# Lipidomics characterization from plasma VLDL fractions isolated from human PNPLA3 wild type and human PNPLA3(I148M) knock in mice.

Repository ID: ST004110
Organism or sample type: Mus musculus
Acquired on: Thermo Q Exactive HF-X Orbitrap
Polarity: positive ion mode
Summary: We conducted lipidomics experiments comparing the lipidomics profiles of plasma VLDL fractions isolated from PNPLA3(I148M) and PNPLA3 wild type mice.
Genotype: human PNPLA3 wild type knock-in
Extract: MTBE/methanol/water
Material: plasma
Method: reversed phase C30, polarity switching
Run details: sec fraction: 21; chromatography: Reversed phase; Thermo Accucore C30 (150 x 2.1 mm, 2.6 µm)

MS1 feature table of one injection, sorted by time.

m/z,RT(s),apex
704.5224,826,1.3e5
629.5036,828,1.1e5
794.6063,829,4.5e5
730.6861,829,3.0e5
542.4269,829,1.4e5
216.1457,829,1.3e5
513.4198,831,1.7e5
266.1476,831,1.3e5
801.7208,832,2.0e5
665.5818,833,4.5e5
658.5414,833,4.0e5
693.6875,833,3.7e5
293.2087,833,1.4e5
645.4986,833,1.1e5
494.4763,833,1.1e5
731.6874,834,1.8e5
295.2492,834,1.2e5
279.1573,834,1.2e5
344.0471,834,1.1e5
311.1445,834,1.1e5
309.1672,834,1.1e5
860.6173,835,1.5e5
356.2853,835,1.3e5
506.5132,835,1.1e5
295.2244,836,1.2e5
229.1047,836,1.1e5
694.6911,836,1.9e5
293.2699,836,1.5e5
240.1531,836,1.3e5
293.1722,836,1.2e5
378.3212,836,1.1e5
856.5839,839,1.9e5
280.1761,840,1.4e5
307.2491,840,1.3e5
744.5909,842,2.3e5
288.9219,842,2.1e5
268.1021,842,1.2e5
691.5995,842,1.2e5
437.1937,842,1.1e5
604.5517,843,1.4e5
364.3058,843,1.1e5
685.5537,843,1.1e5
297.2034,846,1.7e5
215.1755,846,1.2e5
478.4818,846,1.1e5
252.1811,847,1.7e5
744.6733,847,1.6e5
294.9390,847,1.3e5
331.2091,847,1.1e5
760.6672,848,3.6e5
280.0967,848,1.4e5
295.2130,848,1.3e5
270.1560,848,1.0e5
814.7151,848,1.0e5
226.0993,849,1.5e5
557.4460,849,1.4e5
343.2456,849,1.1e5
241.0697,849,1.1e5
265.0908,850,1.4e5
241.0957,850,1.2e5
248.0454,850,1.2e5
349.2345,850,1.1e5
518.5148,851,1.4e5
279.1572,851,1.3e5
240.1900,851,1.3e5
266.1475,851,1.2e5
477.4784,851,2.8e5
381.3405,851,1.6e5
421.3519,851,1.5e5
231.1351,851,1.4e5
717.6144,851,1.3e5
265.1773,851,1.2e5
235.1916,851,1.2e5
365.1926,851,1.1e5
783.5721,852,3.2e5
276.1068,852,1.9e5
761.6710,852,1.7e5
223.0700,852,1.5e5
333.2397,852,1.4e5
740.5793,852,1.4e5
366.1395,852,1.4e5
770.6904,852,1.3e5
313.1168,852,1.3e5
343.2243,852,1.3e5
798.6015,852,1.3e5
764.5986,852,1.1e5
203.1504,853,1.6e5
629.5035,853,1.4e5
240.1530,853,1.3e5
751.6332,853,1.3e5
381.1496,853,1.2e5
335.2192,853,1.1e5
217.1197,853,1.1e5
239.0802,853,1.1e5
233.1537,854,1.2e5
392.2880,854,1.2e5
245.1720,855,1.9e5
783.6382,855,1.2e5
240.1706,855,1.2e5
226.0122,855,1.2e5
730.6827,856,1.2e5
814.7153,856,1.1e5
275.1239,857,2.4e5
639.4963,857,1.7e5
405.1257,857,1.4e5
679.6353,857,1.3e5
229.1047,857,1.2e5
251.1254,857,1.1e5
792.5544,858,4.6e5
313.1983,858,1.9e5
265.0035,858,1.4e5
595.5232,858,1.3e5
748.5215,858,1.1e5
356.2853,859,1.4e5
637.6250,859,1.3e5
313.2347,860,1.2e5
339.0517,860,1.2e5
743.6783,860,1.1e5
339.2139,860,1.5e5
510.4020,860,1.1e5
532.4400,861,2.1e5
601.4722,861,1.4e5
432.2807,861,1.3e5
291.2537,861,1.2e5
537.3953,862,3.0e5
293.2087,862,1.6e5
221.1013,862,1.1e5
725.6883,862,1.1e5
262.1131,863,2.1e5
810.6908,863,1.6e5
311.2558,863,1.4e5
414.2697,863,1.1e5
202.8966,864,1.4e5
667.6632,864,1.1e5
202.6457,865,2.5e5
559.5181,865,2.4e5
202.6517,865,1.8e5
786.6857,865,1.7e5
241.0958,865,1.2e5
740.5787,866,1.2e5
757.6226,866,1.2e5
356.9094,867,1.4e5
240.1529,867,1.3e5
235.1915,867,1.3e5
267.1930,867,1.2e5
302.2337,867,1.2e5
331.2090,867,1.1e5
645.4981,867,1.1e5
537.5358,868,4.1e5
837.6218,868,2.9e5
251.2230,868,1.7e5
240.1900,868,1.3e5
679.6352,868,1.2e5
1096.9715,869,1.8e5
242.0348,870,1.7e5
790.5894,870,1.4e5
251.4588,870,1.4e5
373.1833,870,1.3e5
764.6408,870,1.2e5
496.3850,870,1.1e5
475.4622,870,1.1e5
1068.9424,871,4.7e5
1041.9291,871,4.4e5
1158.0121,871,3.0e5
1067.9444,871,3.0e5
1112.9678,871,2.1e5
245.9713,871,1.8e5
246.2142,871,1.7e5
665.6003,871,1.5e5
393.3334,871,1.4e5
328.2846,871,1.3e5
245.9632,872,2.5e5
1097.9751,872,1.4e5
215.1755,872,1.1e5
238.1662,872,1.1e5
981.8602,873,4.7e5
1003.8421,873,4.3e5
998.8870,873,2.7e5
224.8780,873,1.6e5
392.2881,873,1.3e5
809.6540,873,1.2e5
295.2130,873,1.1e5
279.1576,873,1.1e5
962.8950,874,1.4e5
339.0516,874,1.3e5
506.5131,874,1.3e5
1051.9719,874,2.6e5
407.3348,874,1.1e5
335.2554,874,1.1e5
1007.9434,875,1.8e5
1048.9755,875,1.6e5
267.1929,875,1.5e5
378.3209,875,1.2e5
476.3066,875,1.1e5
961.8913,876,1.8e5
497.4245,876,1.8e5
1022.9622,876,1.3e5
1021.9602,876,1.2e5
212.1758,876,1.1e5
512.3013,877,1.5e5
